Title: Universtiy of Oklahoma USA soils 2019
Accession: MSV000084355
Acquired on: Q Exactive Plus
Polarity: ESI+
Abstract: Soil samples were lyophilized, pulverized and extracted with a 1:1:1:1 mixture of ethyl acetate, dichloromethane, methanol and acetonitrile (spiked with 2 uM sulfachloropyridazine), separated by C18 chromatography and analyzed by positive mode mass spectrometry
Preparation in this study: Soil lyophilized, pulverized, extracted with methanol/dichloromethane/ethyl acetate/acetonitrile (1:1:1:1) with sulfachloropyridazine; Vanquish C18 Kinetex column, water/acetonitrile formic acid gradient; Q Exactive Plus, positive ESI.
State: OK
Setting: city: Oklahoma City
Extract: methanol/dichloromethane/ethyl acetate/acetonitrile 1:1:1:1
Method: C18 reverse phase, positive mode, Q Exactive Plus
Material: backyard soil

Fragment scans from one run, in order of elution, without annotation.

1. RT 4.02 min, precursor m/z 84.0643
55.0549/3;
56.0502/100;
67.0547/3

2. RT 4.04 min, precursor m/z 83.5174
53.9566/10;
55.0549/23;
56.0502/100

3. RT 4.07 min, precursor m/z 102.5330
56.9655/100;
70.0131/11;
79.0183/41;
88.0235/22

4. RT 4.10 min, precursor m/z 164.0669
56.9655/2;
82.0144/21;
84.9601/3;
100.0246/100;
116.9659/3;
118.0349/26;
118.0654/6;
123.0402/17;
140.0297/7;
140.9822/11;
141.0246/40;
141.0508/7;
164.0695/2

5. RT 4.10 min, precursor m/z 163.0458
80.9455/13;
84.9601/7;
98.9560/4;
105.0340/3;
116.9662/25;
117.0702/3;
122.0191/7;
138.0341/7;
139.9820/42;
140.0297/100;
145.0650/3;
163.0460/49

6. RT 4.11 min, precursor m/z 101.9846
56.9655/100;
70.0131/13;
79.0184/48;
88.0235/24

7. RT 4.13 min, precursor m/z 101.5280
56.9654/100;
70.0131/19;
79.0183/56;
88.0235/17

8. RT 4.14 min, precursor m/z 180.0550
54.0345/7;
56.9655/100;
97.9916/30;
116.0020/14;
139.0181/3;
156.9743/3;
159.9919/2;
170.0124/2;
174.9847/19

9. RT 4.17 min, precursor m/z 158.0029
56.9655/5;
78.9975/24;
97.0079/70;
106.9921/59;
112.0757/3;
112.1117/4;
120.0237/7;
125.0025/100;
130.0079/12;
148.0183/11;
158.0026/2

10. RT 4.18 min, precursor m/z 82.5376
55.0550/100;
56.0502/27;
56.9655/98;
71.0297/99

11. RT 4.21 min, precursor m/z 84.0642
56.0502/100

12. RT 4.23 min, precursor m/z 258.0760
54.0345/38;
56.9655/11;
82.0658/4;
84.9602/6;
86.0243/4;
97.9915/2;
103.0070/8;
125.9864/4;
170.0120/2;
188.0223/13;
202.0386/5;
234.9512/100;
252.9622/5;
255.0286/2

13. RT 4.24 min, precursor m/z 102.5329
56.9655/100;
70.0131/10;
79.0184/43;
88.0234/24

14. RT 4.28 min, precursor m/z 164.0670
56.9655/3;
82.0142/20;
100.0246/100;
117.9662/2;
118.0349/23;
120.1023/3;
123.0402/17;
136.0755/2;
140.0296/7;
140.9827/8;
141.0246/38;
141.0504/3;
164.0689/3

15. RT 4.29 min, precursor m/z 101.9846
56.9655/100;
70.0131/14;
79.0183/52;
88.0235/26

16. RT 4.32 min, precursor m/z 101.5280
56.9654/100;
70.0131/18;
79.0183/53;
88.0235/16

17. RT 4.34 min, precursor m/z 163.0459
56.9654/3;
80.9455/11;
84.9600/6;
98.9558/3;
105.0338/10;
116.9663/18;
117.0701/2;
122.0191/8;
138.0337/7;
139.9820/38;
140.0297/100;
145.0645/4;
163.0456/52

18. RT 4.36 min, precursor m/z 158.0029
56.9655/7;
78.9975/24;
97.0079/64;
106.9921/57;
112.0757/4;
112.1122/4;
120.0235/8;
125.0025/100;
130.0079/12;
148.0184/11;
158.0025/4

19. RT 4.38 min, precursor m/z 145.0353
60.9872/5;
78.9976/8;
97.0079/10;
104.0088/4;
121.9662/4;
122.0193/100;
145.0352/10

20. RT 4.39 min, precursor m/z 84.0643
56.0502/100;
57.0706/2;
67.0547/4;
69.0580/3

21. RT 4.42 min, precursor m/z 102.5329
56.9655/100;
70.0131/15;
79.0183/43;
88.0235/21

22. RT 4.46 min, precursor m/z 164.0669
82.0142/15;
84.9600/3;
100.0246/100;
106.0368/3;
117.9664/2;
118.0349/23;
120.1019/3;
123.0403/18;
130.0096/4;
140.0295/7;
140.9820/7;
141.0244/29;
141.0337/5;
141.0502/3

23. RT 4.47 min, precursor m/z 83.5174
51.3914/16;
55.0549/16;
56.0501/100;
58.8637/15

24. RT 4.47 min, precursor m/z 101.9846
56.9655/100;
70.0131/15;
79.0183/48;
88.0235/21

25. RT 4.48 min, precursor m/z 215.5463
56.9655/100;
82.9954/47;
97.9917/55;
110.0059/21;
113.0039/20;
116.0019/20;
120.0118/17;
122.0092/39;
128.9988/19;
129.0168/17;
143.0152/19;
145.0118/14;
168.9951/22;
198.0583/16

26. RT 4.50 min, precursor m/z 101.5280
56.9654/100;
70.0131/18;
79.0183/54;
88.0235/16

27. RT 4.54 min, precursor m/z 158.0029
56.9656/6;
70.0659/3;
78.9975/24;
97.0079/71;
106.9921/57;
112.0756/6;
112.1123/5;
120.0236/6;
125.0025/100;
130.0079/11;
148.0182/13;
158.0029/3

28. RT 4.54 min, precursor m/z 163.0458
80.9455/10;
84.9602/6;
98.9559/4;
105.0337/18;
116.9662/17;
122.0191/9;
138.0341/8;
139.9821/28;
140.0297/100;
163.0457/57

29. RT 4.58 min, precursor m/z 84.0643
56.0502/100;
67.0548/4

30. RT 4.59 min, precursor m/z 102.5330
56.9655/100;
70.0131/9;
79.0184/40;
88.0235/18

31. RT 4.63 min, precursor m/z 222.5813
54.0345/7;
56.9654/21;
103.0069/12;
121.0173/4;
158.9696/6;
163.0176/5;
170.0121/4;
176.9804/100;
181.9857/8;
184.0278/8;
188.0229/13;
194.9911/14;
199.9964/76;
202.0386/16

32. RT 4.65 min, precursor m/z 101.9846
56.9655/100;
70.0130/13;
79.0183/50;
88.0235/28

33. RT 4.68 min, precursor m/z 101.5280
56.9655/100;
70.0131/17;
79.0183/50;
88.0235/16

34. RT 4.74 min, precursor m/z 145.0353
60.9871/5;
78.9975/7;
84.9601/2;
97.0079/11;
104.0088/3;
121.9663/4;
122.0193/100;
140.0297/2;
145.0351/10

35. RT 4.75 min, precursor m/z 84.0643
56.0502/100;
61.0266/2;
67.0548/5

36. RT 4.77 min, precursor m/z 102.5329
56.9655/100;
70.0131/11;
79.0183/39;
88.0235/20

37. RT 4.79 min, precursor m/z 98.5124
56.9655/100;
70.0657/2

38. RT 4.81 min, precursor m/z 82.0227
54.0161/3;
56.3659/3;
56.9655/100;
58.5052/3;
67.5105/11;
68.3629/3

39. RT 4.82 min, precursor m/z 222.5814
54.0345/7;
56.9655/15;
103.0069/8;
121.0171/4;
158.9697/7;
163.0177/3;
174.9849/4;
176.9804/100;
181.9858/8;
184.0279/5;
188.0228/10;
194.9912/14;
199.9964/79;
202.0386/11

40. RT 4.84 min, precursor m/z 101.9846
56.9655/100;
70.0131/14;
79.0183/43;
88.0235/22

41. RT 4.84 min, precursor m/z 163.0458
56.9655/3;
80.9456/7;
84.9604/5;
105.0338/4;
116.9662/12;
122.0191/7;
138.0341/7;
139.9819/25;
140.0296/100;
163.0457/56

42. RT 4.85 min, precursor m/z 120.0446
58.0658/4;
74.0603/6;
102.0916/100;
114.1130/4;
120.0444/19

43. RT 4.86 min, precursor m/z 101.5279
56.9655/100;
70.0131/18;
79.0183/54;
88.0235/16

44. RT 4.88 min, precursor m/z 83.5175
56.0502/100;
67.0008/21;
73.0411/24;
80.0990/21

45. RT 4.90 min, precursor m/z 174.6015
56.9654/13;
58.9611/23;
84.9601/100;
92.9500/39;
99.9872/17;
102.9703/18;
113.9638/25;
122.0193/24;
141.9585/17;
148.0877/11;
150.0139/12;
151.0176/15;
159.9683/12;
163.0930/14

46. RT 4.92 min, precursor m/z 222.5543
56.9655/17;
82.9955/3;
97.9916/5;
103.0070/2;
122.0092/3;
158.9694/6;
171.9914/3;
174.9848/5;
176.9804/100;
181.9857/9;
194.9911/14;
199.9964/77;
202.0387/3

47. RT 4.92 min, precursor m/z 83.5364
50.9789/18;
56.0503/100;
81.6394/22

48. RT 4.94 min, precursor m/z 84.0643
56.0502/100;
56.9642/3;
71.0891/10

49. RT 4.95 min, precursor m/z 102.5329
56.9655/100;
70.0130/10;
70.9334/4;
79.0184/35;
88.0235/15

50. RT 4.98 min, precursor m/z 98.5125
56.9655/100

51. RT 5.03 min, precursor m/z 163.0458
56.9654/3;
80.9455/8;
84.9601/6;
105.0334/5;
116.9663/10;
122.0191/7;
138.0337/7;
139.9820/22;
140.0296/100;
163.0456/62

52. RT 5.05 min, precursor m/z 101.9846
56.9655/100;
70.0131/16;
79.0184/54;
88.0235/24

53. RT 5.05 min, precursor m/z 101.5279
56.9655/100;
70.0131/17;
79.0183/51;
88.0235/16

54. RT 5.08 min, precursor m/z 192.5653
56.9654/27;
107.0073/7;
111.9992/9;
121.0046/55;
130.0098/100;
133.0143/4;
133.0648/4;
139.0151/17;
142.0194/6;
144.0197/23;
149.0233/11;
153.0256/29;
158.0394/5;
167.0410/6

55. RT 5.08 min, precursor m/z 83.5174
56.0502/36;
70.0745/100;
78.9189/17;
81.0337/13

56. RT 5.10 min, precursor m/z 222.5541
56.9654/12;
82.9952/3;
97.9916/4;
121.0285/3;
122.0090/3;
149.0231/60;
158.9696/6;
171.9917/3;
174.9849/5;
176.9804/100;
177.0543/14;
181.9856/9;
194.9909/13;
199.9963/83

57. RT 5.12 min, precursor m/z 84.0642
56.0502/100;
63.9763/3;
67.0551/3

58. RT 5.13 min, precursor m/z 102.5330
56.9655/100;
70.0133/7;
79.0184/48;
88.0235/24

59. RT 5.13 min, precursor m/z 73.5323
51.7449/7;
56.0502/100;
57.0342/32;
64.3396/6;
70.5704/17;
70.5741/17

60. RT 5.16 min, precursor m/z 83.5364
51.1855/40;
56.0502/100;
70.5827/42;
79.4855/42

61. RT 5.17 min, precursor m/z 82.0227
56.9655/100;
71.8890/5;
79.0183/4

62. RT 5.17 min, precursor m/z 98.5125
56.9655/100;
70.0657/3

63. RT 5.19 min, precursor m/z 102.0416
56.9655/100;
70.0131/11;
79.0184/44;
88.0235/24

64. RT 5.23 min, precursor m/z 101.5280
56.9655/100;
59.0610/2;
70.0131/18;
79.0183/50;
88.0235/16

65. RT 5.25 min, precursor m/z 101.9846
56.9655/100;
70.0131/15;
79.0184/48;
88.0236/23

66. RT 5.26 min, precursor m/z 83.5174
56.0501/100;
64.9056/18;
71.0928/18

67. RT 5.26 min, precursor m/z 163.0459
56.9655/3;
80.9456/4;
84.9602/5;
105.0338/6;
116.9663/11;
122.0192/6;
138.0343/6;
139.9821/20;
140.0297/100;
163.0457/59

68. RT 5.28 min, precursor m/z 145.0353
60.9871/4;
62.9297/2;
78.9976/7;
84.9601/2;
97.0079/10;
104.0090/4;
121.9663/6;
122.0193/100;
145.0351/14

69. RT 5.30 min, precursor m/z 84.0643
56.0502/100

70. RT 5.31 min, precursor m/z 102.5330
56.9655/100;
70.0131/13;
79.0183/44;
88.0234/22

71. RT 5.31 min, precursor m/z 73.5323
56.0502/100;
57.0342/37

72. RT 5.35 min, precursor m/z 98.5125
56.9655/100;
57.0454/2;
70.0657/3

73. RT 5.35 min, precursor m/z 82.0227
56.9655/100;
61.9978/3;
79.0186/4

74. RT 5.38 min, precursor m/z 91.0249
56.9655/100;
65.0390/17;
73.0845/18

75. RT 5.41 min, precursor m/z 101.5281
56.9655/100;
59.0610/3;
70.0131/17;
79.0183/50;
88.0235/16

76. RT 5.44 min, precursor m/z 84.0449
56.0502/20;
84.0448/100

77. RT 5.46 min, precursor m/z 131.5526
60.9871/3;
69.0704/3;
78.9975/6;
80.9931/5;
86.0968/65;
97.0079/12;
99.0035/51;
104.0090/3;
122.0193/100

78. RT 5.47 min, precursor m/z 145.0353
60.9872/4;
62.9298/3;
78.9975/6;
97.0079/11;
104.0088/4;
121.9662/8;
122.0193/100;
140.0300/2;
145.0352/17

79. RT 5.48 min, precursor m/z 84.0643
56.0502/100;
62.8892/3;
69.0580/3;
75.9350/3

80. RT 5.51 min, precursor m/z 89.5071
61.0291/23;
72.0451/8;
72.0813/100

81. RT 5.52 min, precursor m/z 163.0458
80.9455/6;
84.9603/5;
105.0335/6;
116.9665/8;
122.0189/6;
138.0341/9;
139.9819/15;
140.0297/100;
163.0456/55

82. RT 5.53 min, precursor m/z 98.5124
56.9655/100

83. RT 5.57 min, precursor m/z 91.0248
56.9654/100;
65.0391/40;
73.0846/93;
77.0134/24

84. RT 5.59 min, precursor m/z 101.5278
56.9654/100;
59.0610/3;
70.0131/17;
79.0183/50;
88.0235/17

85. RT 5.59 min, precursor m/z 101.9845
56.9655/100;
70.0131/15;
79.0183/51;
88.0235/21

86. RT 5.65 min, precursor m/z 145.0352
60.9871/4;
62.9297/4;
78.9975/6;
84.9601/2;
97.0079/11;
104.0087/4;
121.9661/10;
122.0192/100;
140.0298/2;
145.0351/17

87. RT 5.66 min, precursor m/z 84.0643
56.0502/100;
57.0498/3;
67.0546/4

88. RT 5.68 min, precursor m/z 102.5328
56.9655/100;
70.0132/16;
79.0184/45;
88.0235/19

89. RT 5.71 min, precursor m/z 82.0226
56.9655/100;
67.0256/4;
71.8890/5

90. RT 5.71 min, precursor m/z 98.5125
56.9655/100;
70.0658/3

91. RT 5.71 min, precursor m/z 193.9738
56.9654/3;
58.0658/24;
69.9084/2;
107.0493/17;
135.0440/100;
152.9469/2;
176.0702/2
